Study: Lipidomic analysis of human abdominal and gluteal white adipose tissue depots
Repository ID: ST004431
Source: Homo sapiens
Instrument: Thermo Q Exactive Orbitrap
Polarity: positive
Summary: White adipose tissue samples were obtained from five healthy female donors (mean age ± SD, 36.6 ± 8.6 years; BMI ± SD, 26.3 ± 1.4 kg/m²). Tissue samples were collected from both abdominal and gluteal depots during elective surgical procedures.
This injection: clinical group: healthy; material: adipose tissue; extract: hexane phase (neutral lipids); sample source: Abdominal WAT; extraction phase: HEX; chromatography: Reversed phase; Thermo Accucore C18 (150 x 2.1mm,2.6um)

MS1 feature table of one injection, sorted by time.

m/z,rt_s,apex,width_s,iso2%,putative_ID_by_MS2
920.824,1077,4.8e6,56,-,
778.693,1080,3.3e7,29,16,TG 45:2; C48H88O6 [M+NH4]+
783.649,1080,8.0e6,27,14,C48H88O6 [M+Na]+
924.772,1080,3.0e6,27,-,
726.662,1083,1.9e7,16,13,TG 41:0; C44H84O6 [M+NH4]+
731.618,1083,4.3e6,16,14,C44H84O6 [M+Na]+
873.695,1085,1.4e7,37,19,
889.670,1085,3.1e6,37,-,
835.680,1085,2.5e6,27,18,C52H92O6 [M+Na]+
893.800,1088,1.0e7,26,-,
897.754,1088,9.2e6,21,-,C55H102NaO7+
925.725,1091,3.2e6,21,-,
923.711,1091,2.0e6,13,-,
869.743,1093,3.9e7,56,-,
830.724,1093,1.4e7,34,-,TG 49:4; C52H92O6 [M+NH4]+
968.771,1093,3.6e6,11,-,C63H102NO6+
880.739,1096,2.7e6,16,-,
862.748,1096,1.8e6,45,-,
797.663,1099,4.1e7,13,16,
892.797,1099,1.7e7,26,-,C55H106NO7+
813.638,1099,7.3e6,13,21,
866.779,1099,4.3e6,21,32,
793.651,1099,2.0e6,29,-,
856.739,1101,1.3e7,26,-,TG 51:5; C54H94O6 [M+NH4]+
547.473,1101,2.8e6,29,-,C35H63O4+
918.812,1104,9.7e6,47,-,
839.654,1104,5.9e6,32,29,
836.734,1104,4.6e6,13,26,
891.669,1104,2.4e6,24,-,
906.756,1104,2.2e6,32,-,TG 55:8; C58H96O6 [M+NH4]+
818.724,1106,9.6e8,21,17,
823.679,1106,3.4e7,29,19,
521.457,1106,5.1e6,21,-,C33H62O5 [M+H-H2O]+
787.623,1106,3.8e6,18,17,
549.490,1106,3.2e6,16,-,C35H66O5 [M+H-H2O]+
766.635,1106,2.8e6,16,-,
766.693,1109,7.8e8,16,15,TG 44:1; C47H88O6 [M+NH4]+
771.648,1109,2.9e7,18,13,C47H88O6 [M+Na]+
818.805,1109,6.2e6,21,-,
493.426,1109,4.9e6,21,-,C31H57O4+
818.789,1109,4.2e6,21,-,
519.441,1109,2.7e6,24,-,
577.519,1109,2.6e6,16,-,C37H69O4+
906.809,1109,2.6e6,16,-,C56H108NO7+
818.828,1109,2.1e6,21,-,
792.709,1114,7.9e8,31,16,TG 46:2; C49H90O6 [M+NH4]+
844.740,1114,5.6e8,34,19,TG 50:4; C53H94O6 [M+NH4]+
495.442,1114,5.2e6,13,-,C31H59O4+
970.786,1114,3.0e6,18,-,C63H104NO6+
575.505,1114,2.2e6,16,-,C37H67O4+
740.678,1117,2.6e8,16,13,
745.633,1117,1.0e7,16,16,
467.410,1117,3.9e6,24,-,
523.473,1117,2.6e6,13,-,C33H64O5 [M+H-H2O]+
792.611,1117,1.8e6,26,-,
828.708,1119,7.2e6,13,-,C50H95NNaO6+
944.769,1119,3.2e6,13,-,C61H102NO6+
849.695,1125,2.3e7,37,-,C53H94NaO6+
865.669,1125,4.0e6,31,26,
896.863,1125,3.3e6,21,-,
844.807,1125,2.3e6,34,-,
845.828,1125,2.0e6,18,-,
969.717,1125,1.7e6,18,-,
896.771,1127,5.8e8,21,20,TG 54:6; C57H98O6 [M+NH4]+
901.726,1127,2.6e7,18,20,C57H98O6 [M+Na]+
882.755,1127,7.1e6,42,-,TG 53:6; C56H96O6 [M+NH4]+
917.702,1127,4.5e6,16,-,
894.756,1130,1.0e8,18,-,
946.787,1130,6.9e7,16,-,
899.713,1130,5.4e6,16,-,
951.740,1130,3.3e6,16,-,
888.767,1130,3.2e6,21,-,C55H102NO7+
802.696,1130,2.7e6,13,-,
870.755,1135,5.6e8,39,-,TG 52:5; C55H96O6 [M+NH4]+
875.710,1135,3.0e7,21,-,C55H96O6 [M+Na]+
874.769,1135,4.8e6,37,-,
752.675,1135,2.2e6,16,-,TG 43:1; C46H86O6 [M+NH4]+
920.771,1138,1.5e8,13,-,
806.725,1138,1.1e8,29,17,TG 47:2; C50H92O6 [M+NH4]+
868.740,1138,7.4e7,10,-,TG 52:6; C55H94O6 [M+NH4]+
908.771,1138,7.6e6,29,-,TG 55:7; C58H98O6 [M+NH4]+
891.686,1138,5.3e6,26,-,
873.698,1138,4.5e6,13,-,C55H94NaO6+
972.801,1138,3.6e6,21,-,C63H106NO6+
870.826,1138,2.3e6,37,-,
941.703,1138,2.0e6,13,-,
780.709,1140,1.3e8,16,15,TG 45:1; C48H90O6 [M+NH4]+
925.725,1140,8.5e6,16,-,
832.741,1143,1.4e8,18,19,TG 49:3; C52H94O6 [M+NH4]+
837.695,1143,1.0e7,18,20,
785.664,1143,9.9e6,16,14,C48H90NaO6+
884.771,1146,4.5e7,21,20,
804.780,1146,2.4e6,13,37,
811.680,1148,8.7e6,29,16,C50H92O6 [M+Na]+
863.711,1148,7.2e6,21,18,C54H96O6 [M+Na]+
889.727,1148,3.4e6,18,16,
858.756,1151,9.1e7,29,19,TG 51:4; C54H96O6 [M+NH4]+
754.693,1151,4.9e7,16,14,TG 43:0; C46H88O6 [M+NH4]+
953.756,1151,4.5e6,13,23,
759.650,1151,3.8e6,13,-,C46H88NaO6+
